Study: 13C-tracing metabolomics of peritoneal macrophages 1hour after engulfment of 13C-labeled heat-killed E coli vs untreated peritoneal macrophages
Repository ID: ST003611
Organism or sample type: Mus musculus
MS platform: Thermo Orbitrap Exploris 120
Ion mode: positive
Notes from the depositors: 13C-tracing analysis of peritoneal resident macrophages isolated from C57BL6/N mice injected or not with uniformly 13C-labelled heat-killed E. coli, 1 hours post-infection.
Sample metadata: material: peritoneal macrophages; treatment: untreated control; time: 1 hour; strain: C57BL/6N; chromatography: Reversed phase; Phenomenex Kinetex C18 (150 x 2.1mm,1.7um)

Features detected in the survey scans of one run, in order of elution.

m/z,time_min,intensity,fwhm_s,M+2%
575.413,2.72,1.1e5,4,-
385.834,2.72,9.9e4,25,-
619.440,2.72,8.1e4,8,-
763.599,2.72,7.2e4,10,-
738.507,2.72,6.0e4,13,-
744.495,2.72,5.4e4,13,-
79.029,2.72,9.8e4,70,-
182.962,2.72,5.7e4,29,-
527.435,2.73,6.6e4,5,-
352.291,2.73,6.1e5,37,-
482.405,2.73,3.5e5,4,-
342.278,2.73,9.0e4,9,-
112.520,2.73,6.3e4,3,-
438.379,2.74,6.7e5,3,-
487.361,2.74,3.3e5,4,-
466.410,2.74,7.7e4,3,-
796.526,2.74,6.3e4,23,-
728.589,2.74,5.7e4,2,-
571.461,2.74,5.0e4,6,-
754.567,2.74,1.2e5,35,-
530.286,2.74,9.9e4,3,-
719.170,2.74,8.7e4,7,57
421.352,2.74,5.5e4,2,-
508.304,2.74,5.9e5,2,-
407.346,2.74,5.0e5,46,-
398.340,2.74,4.9e5,44,15
377.326,2.74,4.5e5,3,-
422.384,2.74,3.1e5,3,-
731.543,2.74,2.8e5,41,-
170.096,2.74,2.2e5,95,-
526.432,2.74,2.1e5,6,-
775.546,2.74,1.9e5,19,-
483.409,2.74,9.8e4,4,-
78.287,2.74,8.3e4,27,-
195.123,2.74,8.1e4,3,-
719.629,2.74,5.6e4,18,-
353.294,2.74,5.2e4,14,-
778.576,2.75,1.8e5,30,-
531.387,2.75,1.7e5,4,-
224.992,2.75,6.6e4,21,-
394.840,2.75,5.9e4,18,-
90.410,2.75,5.4e4,22,-
773.590,2.75,5.2e4,14,-
797.085,2.75,5.0e4,7,-
350.327,2.75,9.4e5,4,-
112.087,2.75,9.2e5,3,-
101.035,2.75,7.0e5,3,-
140.082,2.75,6.0e5,3,-
122.071,2.75,5.9e5,2,-
99.092,2.75,5.2e5,2,-
163.098,2.75,4.9e5,6,-
136.087,2.75,4.2e5,3,-
138.103,2.75,4.1e5,2,-
123.079,2.75,4.0e5,3,-
151.098,2.75,3.7e5,1,-
149.082,2.75,3.3e5,1,-
378.358,2.75,3.2e5,4,-
95.061,2.75,3.0e5,2,-
98.072,2.75,2.8e5,2,-
115.050,2.75,2.8e5,5,-
352.793,2.75,2.7e5,27,-
333.300,2.75,2.5e5,4,-
129.066,2.75,2.5e5,3,-
140.118,2.75,2.4e5,3,-
131.082,2.75,2.2e5,3,-
101.108,2.75,2.1e5,2,-
109.076,2.75,2.1e5,2,-
107.061,2.75,2.1e5,2,-
103.087,2.75,2.0e5,3,-
125.107,2.75,2.0e5,2,-
114.103,2.75,2.0e5,2,-
161.082,2.75,2.0e5,4,-
152.118,2.75,1.9e5,2,-
169.145,2.75,1.8e5,5,-
125.071,2.75,1.8e5,3,-
84.064,2.75,1.8e5,3,-
142.098,2.75,1.8e5,4,-
192.124,2.75,1.7e5,2,-
194.140,2.75,1.7e5,5,-
115.087,2.75,1.5e5,3,-
181.145,2.75,1.5e5,4,-
154.134,2.75,1.5e5,3,-
179.129,2.75,1.4e5,7,-
76.039,2.75,1.4e5,5,-
150.103,2.75,1.4e5,4,-
138.066,2.75,1.3e5,2,-
119.082,2.75,1.2e5,4,-
142.134,2.75,1.2e5,4,-
137.082,2.75,1.1e5,5,-
139.098,2.75,1.0e5,4,-
196.156,2.75,1.0e5,4,-
127.087,2.75,9.9e4,3,-
167.093,2.75,9.8e4,8,-
148.087,2.75,9.4e4,8,-
154.097,2.75,9.1e4,8,-
117.066,2.75,9.0e4,5,-
166.134,2.75,9.0e4,5,-
206.140,2.75,8.5e4,9,-
134.071,2.75,6.2e4,2,-
86.060,2.75,6.0e4,6,-
111.092,2.76,1.2e6,1,-
101.071,2.76,1.2e6,1,-
153.113,2.76,7.8e5,1,-
113.108,2.76,3.9e5,1,-
74.060,2.76,3.6e5,1,-
155.129,2.76,3.5e5,1,-
714.214,2.76,3.4e5,7,-
167.129,2.76,3.3e5,1,-
407.847,2.76,3.0e5,40,-
165.113,2.76,3.0e5,1,-
311.256,2.76,2.6e5,4,-
70.065,2.76,2.6e5,3,-
385.333,2.76,1.8e5,38,-
180.124,2.76,1.5e5,4,-
425.287,2.76,1.3e5,2,-
190.109,2.76,1.1e5,9,-
170.092,2.76,9.2e4,4,-
376.342,2.76,8.6e4,3,-
717.212,2.76,7.7e4,6,-
408.353,2.76,6.3e4,6,-
90.055,2.76,5.0e4,4,-
344.791,2.76,4.9e4,2,-
705.581,2.76,3.8e5,23,-
772.078,2.76,5.7e4,13,-
396.359,2.76,5.2e4,2,-
455.335,2.77,9.1e4,2,-
152.082,2.77,6.1e4,9,-
450.379,2.78,2.4e5,2,-
684.562,2.78,7.1e4,3,-
179.093,2.78,1.4e5,3,-
176.106,2.78,7.3e4,2,-
336.278,2.78,5.3e4,20,-
554.176,2.79,6.7e5,1,25
559.132,2.79,5.8e5,2,22
371.101,2.79,2.8e5,1,-
519.139,2.79,1.0e5,1,-
537.150,2.79,8.9e4,1,-
334.303,2.79,5.5e4,3,-
752.560,2.79,8.2e5,35,-
703.476,2.79,2.6e5,2,-
110.522,2.79,9.5e4,2,-
698.521,2.79,7.6e4,4,-
689.560,2.79,7.4e4,30,-
389.727,2.79,5.0e4,13,-
779.579,2.79,1.0e5,28,-
108.068,2.79,1.0e5,7,-
96.056,2.79,7.3e4,7,-
121.064,2.79,5.5e4,2,-
83.060,2.80,8.7e5,1,-
763.599,2.80,7.8e4,10,-
524.372,2.80,8.9e4,10,-
421.223,2.80,5.0e4,2,-
425.135,2.81,1.9e5,7,-
166.098,2.81,5.5e4,5,-
111.522,2.82,1.3e5,6,-
399.850,2.82,7.0e4,4,-
398.174,2.82,1.2e5,7,-
576.466,2.82,6.6e4,4,-
380.223,2.82,6.1e4,6,-
493.122,2.82,5.2e4,6,-
725.532,2.83,1.2e6,19,-
640.536,2.83,7.5e4,3,-
87.092,2.83,1.1e6,2,-
128.118,2.83,9.6e5,2,-
126.103,2.83,7.7e5,2,-
97.076,2.83,7.2e5,2,-
112.087,2.83,5.4e5,2,-
531.408,2.83,3.3e5,5,-
140.118,2.83,1.7e5,2,-
101.108,2.83,1.1e5,2,-
127.087,2.83,5.0e4,3,-
166.134,2.83,4.9e4,2,-
111.092,2.83,6.9e5,1,-
101.071,2.83,6.8e5,1,-
99.092,2.83,2.9e5,2,-
113.108,2.83,2.2e5,2,-
70.065,2.83,1.6e5,2,-
72.081,2.83,1.5e5,1,-
139.098,2.83,6.5e4,2,-
204.124,2.83,5.0e4,2,-
553.390,2.84,5.3e5,6,-
333.300,2.84,1.7e5,2,-
692.523,2.84,7.2e4,24,-
399.211,2.84,2.8e5,2,-
377.229,2.84,2.4e5,2,-
110.522,2.84,9.6e4,1,-
112.520,2.84,5.3e4,2,-
700.528,2.85,2.9e5,29,-
80.504,2.85,1.3e5,17,-
748.584,2.85,5.7e4,14,-
501.849,2.85,5.3e4,1,-
431.183,2.86,6.9e5,2,10
409.201,2.86,2.1e5,2,-
746.510,2.87,5.0e5,24,-
99.056,2.87,4.7e5,1,-
297.290,2.87,9.9e4,1,-
176.120,2.87,8.8e4,1,-
707.500,2.87,8.3e4,11,-
479.836,2.87,7.0e4,2,-
112.520,2.87,5.3e4,2,-
726.537,2.88,2.6e5,18,-
110.522,2.88,1.1e5,2,-
701.531,2.88,1.4e5,21,-
457.823,2.88,7.5e4,1,-
370.432,2.88,5.5e4,4,-
192.124,2.88,1.1e5,2,-
619.310,2.88,5.4e4,2,-
152.082,2.88,5.3e4,8,-
110.071,2.89,1.1e6,1,-
128.118,2.89,1.1e6,1,-
113.071,2.89,9.7e5,1,-
126.103,2.89,9.7e5,2,-
111.092,2.89,8.8e5,1,-
97.076,2.89,8.5e5,1,-
101.071,2.89,8.1e5,1,-
101.035,2.89,6.4e5,1,-
112.087,2.89,6.2e5,2,-
153.113,2.89,5.5e5,1,-
122.071,2.89,3.8e5,1,-
99.092,2.89,3.4e5,3,-
138.103,2.89,2.8e5,3,-
149.082,2.89,2.0e5,1,-
115.050,2.89,2.0e5,1,-
95.061,2.89,1.9e5,3,-
131.082,2.89,1.8e5,2,-
140.118,2.89,1.7e5,4,-
129.066,2.89,1.5e5,1,-
115.087,2.89,1.4e5,1,-
232.182,2.89,1.3e5,2,-
194.140,2.89,1.3e5,1,-
96.068,2.89,1.0e5,1,-
76.039,2.89,1.0e5,4,-
137.082,2.89,8.5e4,2,-
119.082,2.89,7.9e4,1,-
142.134,2.89,6.8e4,2,-
117.066,2.89,6.1e4,2,-
665.461,2.89,5.1e4,16,-
110.522,2.90,9.4e4,2,-
80.615,2.90,5.4e4,18,-
282.279,2.91,6.3e5,2,-
753.563,2.91,4.0e5,33,-
745.558,2.91,2.3e5,42,-
383.101,2.91,9.9e4,2,-
391.333,2.91,5.5e4,8,-
682.487,2.91,5.0e4,12,-
75.100,2.91,5.2e4,14,-
685.436,2.92,7.5e5,16,-
792.554,2.92,3.8e5,20,-
151.098,2.92,3.3e5,1,-
122.071,2.92,3.0e5,1,-
167.129,2.92,2.9e5,2,-
155.129,2.92,2.3e5,2,-
161.082,2.92,2.0e5,1,-
169.145,2.92,1.6e5,1,-
152.118,2.92,1.5e5,2,-
179.093,2.92,1.4e5,1,-
177.113,2.92,1.3e5,2,-
181.145,2.92,1.3e5,1,-
154.134,2.92,8.5e4,2,-
188.093,2.92,6.3e4,3,-
154.098,2.92,6.2e4,4,-
166.134,2.92,5.8e4,9,-
208.156,2.92,7.6e4,2,-
686.439,2.93,3.5e5,15,-
513.413,2.93,5.0e4,2,-
408.368,2.94,1.7e5,2,-
716.552,2.94,9.4e4,2,-
680.481,2.94,4.5e5,13,-
663.454,2.94,4.2e5,14,-
708.512,2.94,3.9e5,14,13
719.542,2.94,1.8e5,45,-
721.507,2.94,7.8e4,2,-
369.298,2.95,5.4e5,4,-
364.342,2.95,2.0e5,4,-
706.497,2.95,1.6e5,10,-
392.374,2.95,5.1e4,4,-
507.138,2.95,4.9e4,3,-
677.482,2.95,9.0e4,2,-
672.526,2.96,1.5e5,2,-
325.271,2.96,1.1e5,3,-
111.522,2.96,1.0e5,10,-
282.279,2.97,4.5e5,2,-
628.500,2.97,2.5e5,2,-
633.455,2.97,1.4e5,2,-
110.522,2.97,1.1e5,2,-
447.347,2.97,1.0e5,4,-
720.553,2.97,5.0e4,11,-
584.474,2.98,3.0e5,2,-
589.429,2.99,2.1e5,2,-
209.154,2.99,8.3e4,1,-
244.191,2.99,5.2e4,1,-
113.071,2.99,1.0e6,2,-
110.071,2.99,9.5e5,2,-
97.076,2.99,8.5e5,2,-
111.092,2.99,8.1e5,2,-
101.071,2.99,6.8e5,2,-
153.113,2.99,6.5e5,1,-
163.098,2.99,4.9e5,1,-
151.098,2.99,3.6e5,1,-
167.129,2.99,3.6e5,1,-
122.071,2.99,3.4e5,2,-
155.129,2.99,3.0e5,1,-
165.113,2.99,3.0e5,1,-
136.087,2.99,2.8e5,1,-
226.180,2.99,2.5e5,2,-
113.108,2.99,2.3e5,2,-
149.082,2.99,2.1e5,2,-
95.061,2.99,1.9e5,1,-
192.124,2.99,1.9e5,1,-
161.082,2.99,1.8e5,1,-
169.145,2.99,1.7e5,1,-
152.118,2.99,1.6e5,2,-
228.196,2.99,1.6e5,2,-
194.140,2.99,1.5e5,1,-
178.109,2.99,1.5e5,4,-
101.108,2.99,1.3e5,1,-
179.129,2.99,1.3e5,1,-
142.098,2.99,1.3e5,3,-
109.076,2.99,1.3e5,2,-
150.103,2.99,1.2e5,1,-
72.081,2.99,1.2e5,2,-
177.113,2.99,1.2e5,3,-
154.134,2.99,1.1e5,2,-
408.309,2.99,1.1e5,2,-
180.124,2.99,1.1e5,2,-
175.098,2.99,1.1e5,1,-
190.109,2.99,1.0e5,7,-
196.156,2.99,9.7e4,3,-
125.071,2.99,9.5e4,2,-
96.056,2.99,8.9e4,1,-
137.082,2.99,8.3e4,3,-
142.134,2.99,7.4e4,1,-
129.122,2.99,7.0e4,1,-
170.093,2.99,6.6e4,8,-
166.097,2.99,6.4e4,7,-
139.098,2.99,6.0e4,1,-
169.108,2.99,5.8e4,2,-
119.082,2.99,5.4e4,3,-
188.093,2.99,5.3e4,5,-
191.129,2.99,5.0e4,4,-
86.060,2.99,5.0e4,6,-
181.108,2.99,5.0e4,4,-
127.106,2.99,5.0e4,5,-
193.145,2.99,4.8e4,4,-
540.447,3.00,3.9e5,2,-
545.403,3.00,3.2e5,2,-
110.522,3.00,1.4e5,4,-
80.037,3.01,3.5e5,63,-
501.376,3.01,4.5e5,2,-
496.421,3.01,3.4e5,2,-
101.035,3.02,5.3e5,5,-
107.061,3.02,1.4e5,5,-
125.071,3.02,9.4e4,4,-
457.350,3.03,5.7e5,2,-
452.395,3.03,2.6e5,2,-
439.150,3.03,1.8e5,3,-
394.239,3.03,4.8e4,4,-
371.163,3.03,1.1e6,4,4
412.189,3.03,9.6e4,4,-
413.324,3.04,5.9e5,2,-
408.368,3.04,2.3e5,2,-
391.342,3.04,5.8e4,2,-
253.216,3.04,6.3e4,2,-
415.188,3.05,1.3e5,2,-
393.206,3.05,1.3e5,2,-
228.196,3.05,2.2e5,2,-
131.082,3.05,2.1e5,3,-
244.191,3.05,1.4e5,2,-
364.342,3.05,1.4e5,2,-
209.154,3.05,4.8e4,1,-
369.298,3.06,4.4e5,2,-
226.180,3.06,1.3e5,2,-
408.308,3.06,6.3e4,1,-
347.315,3.06,5.7e4,1,-
367.336,3.06,9.4e5,4,4
140.118,3.06,2.2e5,2,-
101.108,3.06,1.5e5,2,-
144.113,3.06,6.2e4,2,-
128.118,3.07,1.2e6,1,-
110.071,3.07,1.1e6,1,-
99.056,3.07,1.1e6,1,-
126.103,3.07,1.1e6,2,-
97.076,3.07,9.2e5,1,-
111.092,3.07,8.1e5,1,-
113.071,3.07,7.9e5,1,-
101.071,3.07,7.5e5,1,-
153.113,3.07,7.2e5,1,-
112.087,3.07,6.9e5,1,-
163.098,3.07,4.6e5,1,-
151.098,3.07,4.0e5,1,-
122.071,3.07,3.8e5,1,-
99.092,3.07,3.6e5,2,-
165.113,3.07,3.2e5,1,-
138.103,3.07,3.1e5,2,-
167.129,3.07,3.1e5,1,-
155.129,3.07,3.1e5,1,-
113.108,3.07,2.5e5,1,-
136.087,3.07,2.4e5,3,-
149.082,3.07,2.2e5,1,-
169.145,3.07,2.0e5,1,-
